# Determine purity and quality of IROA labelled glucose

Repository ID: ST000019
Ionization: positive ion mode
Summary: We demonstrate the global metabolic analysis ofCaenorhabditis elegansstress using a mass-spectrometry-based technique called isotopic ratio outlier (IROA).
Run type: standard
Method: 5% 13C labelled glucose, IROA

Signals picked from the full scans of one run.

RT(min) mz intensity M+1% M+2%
5.09 151.089 1.4e5 - -
5.09 136.038 1.3e5 - -
5.10 94.546 1.6e5 - -
5.10 205.090 1.4e5 - -
5.11 179.040 1.5e5 - -
5.11 76.040 1.4e5 - -
5.11 145.086 1.3e5 - -
5.12 151.065 1.4e5 - -
5.12 146.072 1.4e5 - -
5.12 110.522 6.0e5 - -
5.12 100.079 1.4e5 - -
5.13 99.014 4.3e5 - -
5.13 156.552 1.6e5 - -
5.13 157.159 1.4e5 - -
5.13 176.139 1.3e5 - -
5.14 111.969 3.4e5 - -
5.14 100.040 1.7e5 - -
5.14 261.131 1.6e5 - -
5.14 233.154 1.4e5 - -
5.14 236.222 1.4e5 - -
5.14 239.149 1.3e5 - -
5.15 284.207 4.4e5 - -
5.15 192.138 2.5e5 - -
5.15 100.040 1.7e5 - -
5.15 114.128 1.3e5 - -
5.16 110.522 5.7e5 - -
5.16 181.993 4.2e5 - -
5.16 151.076 1.5e5 - -
5.17 102.055 1.8e5 - -
5.17 159.965 1.5e5 - -
5.17 151.065 1.5e5 - -
5.17 158.977 1.4e5 - -
5.17 111.985 1.3e5 - -
5.19 100.087 1.7e5 - -
5.19 140.962 1.5e5 - -
5.19 99.014 4.0e5 - -
5.20 110.522 6.3e5 - -
5.20 151.051 1.5e5 - -
5.21 100.040 1.6e5 - -
5.21 83.536 1.6e5 - -
